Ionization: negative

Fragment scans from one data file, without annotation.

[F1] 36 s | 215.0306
131.0317 37
135.0267 37
143.0320 131
161.0426 146
165.0372 49
179.0537 999
180.0556 42
191.0528 21
195.0482 49
215.0306 334

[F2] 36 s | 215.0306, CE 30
72.2602 542
72.2644 333
96.8611 999

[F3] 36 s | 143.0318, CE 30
53.0014 337
59.0119 122
71.0114 967
85.0269 225
87.0062 319
96.9903 426
112.9852 675
124.9850 999
140.9800 266

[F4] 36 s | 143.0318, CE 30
53.0013 318
71.0115 770
85.0268 149
87.0061 194
96.9900 307
112.9853 654
124.9848 999
140.9800 285

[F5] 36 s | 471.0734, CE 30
59.0116 103
89.0216 137
96.8627 156
118.9632 127
128.9563 999
341.1066 720

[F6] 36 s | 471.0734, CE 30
118.9635 333
128.9566 999
341.1056 773
425.0590 196

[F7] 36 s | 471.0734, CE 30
128.9565 860
341.1057 999

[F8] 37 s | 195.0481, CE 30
57.0326 44
59.0116 122
71.0117 64
75.0062 568
85.0270 85
87.0060 89
89.0225 43
96.9572 999
99.0061 84
105.0163 41
111.0059 41
129.0162 377
130.9897 65
141.0161 52
159.0266 121
195.0486 634

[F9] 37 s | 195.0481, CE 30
57.0325 75
59.0118 187
71.0112 117
75.0063 999
85.0268 116
87.0061 161
89.0220 92
96.8602 61
99.0061 137
105.0167 58
111.0056 55
129.0164 560
141.0161 78
159.0266 170
177.0374 72
195.0484 931

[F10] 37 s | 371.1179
131.0317 22
135.0267 99
161.0423 69
165.0373 114
191.0528 31
195.0482 73
215.0306 497
216.0335 22
217.0275 132
341.1075 999
342.1093 91
343.1099 16
371.1179 65

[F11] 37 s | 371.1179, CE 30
59.0117 999
96.8591 555
101.0218 980
163.0587 975

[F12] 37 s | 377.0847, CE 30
96.8607 200
215.0306 149
341.1056 680
377.0840 999

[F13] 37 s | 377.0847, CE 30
215.0302 287
341.1071 900
377.0836 999

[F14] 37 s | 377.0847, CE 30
341.1050 680
377.0835 999

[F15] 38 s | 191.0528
131.0317 28
135.0267 129
142.9959 999
143.9989 36
149.0426 252
161.0423 90
165.0373 149
191.0530 82

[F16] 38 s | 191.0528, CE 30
55.0168 42
57.0325 158
59.0117 171
67.0166 49
71.0115 184
72.9906 273
73.0271 110
83.0109 59
85.0268 695
87.0061 262
93.0319 81
99.0060 540
101.0218 104
111.0060 999
111.0422 253
112.9850 226
117.0165 277
129.0161 272
154.9958 146
173.0061 194
173.0421 95
191.0533 511

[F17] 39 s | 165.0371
131.0317 112
132.0267 26
135.0267 513
136.0301 20
149.0426 999
150.0458 35
161.0423 356
162.0458 24
165.0372 590

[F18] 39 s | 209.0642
129.0163 129
131.0317 28
133.0116 844
134.0145 17
135.0267 129
142.9959 999
143.9989 36
149.0426 252
161.0423 90
165.0373 149
173.0068 952
174.0090 35
191.0530 82
195.0481 95
209.0643 171

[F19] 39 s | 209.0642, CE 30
57.0327 226
85.0267 607
87.0063 310
112.9850 174
129.0165 598
142.9955 999
209.0641 912

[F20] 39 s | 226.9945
129.0164 83
133.0116 999
134.0145 12
142.9959 739
143.9989 26
149.0426 187
173.0068 705
174.0090 26
191.0530 60
195.0481 71
209.0643 127
219.0126 291
220.0157 14
226.9946 360

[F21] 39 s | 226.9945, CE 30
57.0327 166
71.0114 188
73.0270 48
83.0112 140
85.0268 165
96.8620 52
99.0059 877
111.0058 541
112.9851 999
129.0165 222
142.9954 142
152.9146 143
173.0060 324
180.9093 531
226.9939 116

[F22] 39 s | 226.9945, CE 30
57.0326 184
68.9959 58
71.0116 190
83.0111 124
85.0268 186
99.0059 688
111.0060 521
112.9851 999
129.0163 247
142.9959 144
152.9149 270
173.0065 223
180.9092 795
226.9948 125

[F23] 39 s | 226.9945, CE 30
96.8574 406
99.0061 514
111.0057 481
112.9855 999
173.0063 265

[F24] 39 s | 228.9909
129.0163 129
133.0116 844
134.0145 17
142.9959 999
143.9989 36
149.0426 252
173.0068 952
174.0090 35
191.0530 82
195.0481 95
209.0643 171
210.0681 10
219.0126 392
220.0157 19
226.9946 486
228.9909 122

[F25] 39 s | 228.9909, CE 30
57.0326 211
71.0115 244
83.0113 163
85.0270 191
96.8606 57
99.0058 727
111.0059 489
112.9852 999
129.0157 191
142.9958 154
173.0062 243
182.9051 85
228.9905 100

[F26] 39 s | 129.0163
125.0208 49
129.0163 999

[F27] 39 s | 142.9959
129.0163 129
133.0116 844
134.0145 17
142.9959 999

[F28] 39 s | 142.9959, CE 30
53.0013 111
71.0116 396
87.0061 110
96.8603 242
96.9906 143
112.9849 272
124.9849 426
140.9803 120
142.9953 999

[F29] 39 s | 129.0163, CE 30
55.0170 105
57.0327 481
67.0166 999
129.0163 195

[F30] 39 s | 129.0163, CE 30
57.0324 586
67.0166 999
72.3428 276
96.8594 531

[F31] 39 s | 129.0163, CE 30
57.0325 540
67.0166 999

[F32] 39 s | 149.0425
131.0317 28
135.0267 129
142.9959 999
143.9989 36
149.0426 252

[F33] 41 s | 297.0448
129.0163 135
133.0116 886
134.0145 17
149.0426 264
173.0068 999
174.0090 37
209.0643 179
210.0681 11
226.9946 510
227.9975 19
228.9909 128
279.0336 49
297.0448 79

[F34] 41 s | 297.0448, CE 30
72.3962 248
96.8593 406
105.0166 999

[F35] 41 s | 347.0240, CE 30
142.9955 999
173.0059 522

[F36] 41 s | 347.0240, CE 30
96.8619 559
142.9957 999
173.0064 516

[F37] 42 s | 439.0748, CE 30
96.9572 999

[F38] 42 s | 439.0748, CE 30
96.8595 257
96.9574 999

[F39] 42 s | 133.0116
129.0164 83
133.0116 999

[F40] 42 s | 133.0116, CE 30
71.0116 718
72.9905 108
89.0220 62
115.0009 999
133.0112 184

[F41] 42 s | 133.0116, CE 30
71.0115 689
72.9906 122
89.0216 68
115.0008 999
133.0113 220

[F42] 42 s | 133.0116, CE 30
71.0115 680
72.9909 79
89.0218 81
96.8597 116
115.0008 999
133.0114 147

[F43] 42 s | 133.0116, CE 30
71.0115 639
72.9908 135
96.8606 185
115.0010 999
133.0116 194

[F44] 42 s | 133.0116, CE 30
71.0113 614
96.8597 296
115.0007 999
133.0114 168

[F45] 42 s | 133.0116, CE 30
71.0117 665
115.0008 999

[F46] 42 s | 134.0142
129.0164 999
134.0142 350

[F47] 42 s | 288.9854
129.0164 83
133.0116 999
134.0142 29
145.0112 109
288.9857 35

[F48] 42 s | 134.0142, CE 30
72.0147 517
107.0336 261
116.0041 999
134.0154 193

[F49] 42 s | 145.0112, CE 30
71.0115 999
87.0061 777
96.8595 509
101.0220 556
115.0009 759

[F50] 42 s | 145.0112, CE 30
71.0116 420
72.3433 653
96.8590 999
115.9176 535

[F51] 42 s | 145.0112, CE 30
71.0115 826
96.8615 999
101.0220 779
115.9178 480

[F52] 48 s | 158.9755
158.9755 999

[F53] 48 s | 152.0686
152.0688 999

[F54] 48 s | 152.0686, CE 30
122.0344 388
123.0427 38
124.0137 29
137.0213 48
152.0688 999

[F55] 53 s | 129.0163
129.0163 999

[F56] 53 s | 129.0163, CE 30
72.8616 102
85.0268 999
96.8629 92

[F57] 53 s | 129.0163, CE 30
85.0269 999
96.8634 91

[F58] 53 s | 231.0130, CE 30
71.0114 346
96.8583 22
115.0009 999

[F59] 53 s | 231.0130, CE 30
71.0116 398
73.0085 19
96.8604 30
115.0010 999

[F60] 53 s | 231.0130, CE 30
71.0115 352
115.0009 999
